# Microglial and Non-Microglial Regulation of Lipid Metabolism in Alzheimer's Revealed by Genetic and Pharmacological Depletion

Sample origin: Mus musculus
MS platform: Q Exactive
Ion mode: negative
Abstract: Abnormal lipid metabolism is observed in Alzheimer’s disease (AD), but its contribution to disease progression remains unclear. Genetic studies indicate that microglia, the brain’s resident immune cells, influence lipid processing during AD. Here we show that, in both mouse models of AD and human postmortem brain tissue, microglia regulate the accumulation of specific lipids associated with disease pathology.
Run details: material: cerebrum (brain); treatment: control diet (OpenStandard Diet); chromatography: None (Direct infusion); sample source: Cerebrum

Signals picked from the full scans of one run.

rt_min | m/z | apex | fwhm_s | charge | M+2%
2.51 | 972.831 | 2.6e5 | 17 | - | -
2.51 | 824.542 | 2.3e5 | 16 | - | -
2.51 | 747.515 | 2.0e5 | 16 | - | -
2.51 | 973.781 | 1.9e5 | 17 | - | -
2.51 | 832.547 | 1.7e5 | 16 | 1 | -
2.51 | 726.369 | 1.6e5 | 16 | 1 | -
2.51 | 669.456 | 1.4e5 | 16 | - | -
2.51 | 941.802 | 1.4e5 | 6 | 1 | -
2.51 | 718.464 | 1.3e5 | 15 | 1 | -
2.51 | 882.526 | 1.3e5 | 16 | - | -
2.51 | 820.510 | 1.2e5 | 15 | - | -
2.51 | 878.495 | 1.1e5 | 15 | 1 | -
2.51 | 804.515 | 1.1e5 | 16 | - | -
2.51 | 601.321 | 1.1e5 | 16 | - | -
2.51 | 784.547 | 1.0e5 | 15 | - | -
2.51 | 808.547 | 1.0e5 | 15 | - | -
2.51 | 881.515 | 1.0e5 | 16 | - | -
2.51 | 659.548 | 9.5e4 | 16 | - | -
2.51 | 602.316 | 9.3e4 | 16 | - | -
2.51 | 816.573 | 8.7e4 | 15 | 1 | -
2.51 | 878.601 | 8.3e4 | 16 | - | -
2.51 | 891.641 | 8.0e4 | 15 | - | -
2.51 | 628.369 | 7.9e4 | 15 | - | -
2.51 | 780.515 | 7.5e4 | 13 | - | -
2.51 | 802.558 | 7.3e4 | 5 | - | -
2.51 | 726.541 | 7.3e4 | 6 | - | -
2.51 | 585.326 | 7.3e4 | 15 | - | -
2.51 | 910.550 | 6.3e4 | 14 | - | -
2.51 | 758.531 | 5.7e4 | 14 | - | -
2.51 | 800.542 | 5.4e4 | 13 | - | -
2.51 | 763.508 | 5.2e4 | 6 | - | -
2.51 | 600.255 | 5.2e4 | 8 | - | -
2.51 | 655.440 | 4.7e4 | 8 | - | -
2.51 | 600.510 | 4.5e4 | 5 | - | -
2.51 | 852.573 | 4.2e4 | 6 | - | -
2.51 | 806.495 | 4.2e4 | 9 | - | -
2.51 | 842.432 | 4.1e4 | 4 | - | -
2.51 | 705.453 | 3.5e4 | 3 | - | -
2.52 | 775.546 | 8.4e4 | 15 | - | -
2.52 | 954.839 | 6.0e4 | 12 | - | -
2.52 | 742.442 | 6.0e4 | 10 | - | -
2.52 | 593.234 | 6.0e4 | 12 | - | -
2.52 | 822.526 | 5.4e4 | 6 | - | -
2.52 | 812.536 | 5.1e4 | 10 | - | -
2.52 | 860.590 | 5.0e4 | 4 | - | -
2.52 | 623.295 | 4.6e4 | 8 | - | -
2.52 | 606.944 | 4.3e4 | 6 | - | -
2.52 | 797.530 | 4.3e4 | 6 | - | -
2.52 | 718.440 | 4.3e4 | 5 | - | -
2.53 | 944.919 | 7.6e4 | 14 | - | -
2.53 | 699.494 | 3.8e4 | 3 | - | -
2.54 | 674.482 | 6.3e4 | 15 | - | -
2.54 | 907.635 | 4.8e4 | 4 | - | -
2.54 | 971.940 | 4.6e4 | 8 | - | -
2.54 | 736.483 | 4.0e4 | 5 | - | -
2.54 | 774.526 | 3.6e4 | 4 | - | -
2.55 | 794.544 | 2.3e5 | 16 | - | -
2.55 | 811.530 | 1.8e5 | 16 | - | -
2.55 | 938.830 | 1.3e5 | 17 | - | -
2.55 | 746.510 | 1.0e5 | 6 | - | -
2.55 | 862.606 | 6.7e4 | 12 | - | -
2.55 | 814.558 | 6.2e4 | 13 | - | -
2.55 | 756.380 | 6.2e4 | 15 | - | -
2.55 | 737.493 | 5.9e4 | 10 | 2 | -
2.55 | 785.550 | 5.8e4 | 12 | - | -
2.55 | 821.515 | 5.6e4 | 15 | - | -
2.55 | 812.578 | 5.5e4 | 7 | - | -
2.55 | 809.550 | 5.4e4 | 9 | - | -
2.55 | 764.521 | 5.2e4 | 8 | - | -
2.55 | 772.526 | 5.2e4 | 7 | - | -
2.55 | 984.824 | 4.8e4 | 8 | - | -
2.55 | 746.486 | 4.4e4 | 6 | - | -
2.55 | 850.549 | 4.4e4 | 7 | - | -
2.55 | 679.358 | 4.3e4 | 4 | - | -
2.55 | 816.529 | 4.0e4 | 5 | - | -
2.55 | 749.492 | 4.0e4 | 6 | 2 | -
2.55 | 772.965 | 3.9e4 | 3 | - | -
2.56 | 619.915 | 9.0e4 | 15 | - | -
2.56 | 841.932 | 7.3e4 | 2 | - | -
2.56 | 872.838 | 3.8e4 | 8 | - | -
2.56 | 659.448 | 3.6e4 | 3 | - | -
2.56 | 686.951 | 3.2e4 | 3 | - | -
2.56 | 756.971 | 3.1e4 | 4 | - | -
2.56 | 843.934 | 3.0e4 | 4 | - | -
2.56 | 774.940 | 6.7e4 | 3 | - | -
2.56 | 956.941 | 4.6e4 | 8 | - | -
2.56 | 758.967 | 3.7e4 | 2 | - | -
2.56 | 621.123 | 3.2e4 | 3 | - | -
2.57 | 954.923 | 3.9e4 | 2 | - | -
2.63 | 886.550 | 7.4e5 | 11 | 1 | 8
2.63 | 708.435 | 5.2e5 | 16 | 1 | 31
2.63 | 686.474 | 3.2e5 | 11 | 1 | -
2.63 | 848.541 | 2.6e5 | 11 | - | -
2.63 | 838.557 | 2.3e5 | 10 | 1 | -
2.63 | 794.544 | 2.2e5 | 11 | - | -
2.63 | 973.781 | 1.7e5 | 11 | - | -
2.63 | 747.515 | 1.5e5 | 11 | - | -
2.63 | 811.529 | 1.5e5 | 10 | - | -
2.63 | 858.518 | 1.4e5 | 11 | - | -
2.63 | 766.536 | 1.4e5 | 11 | - | -
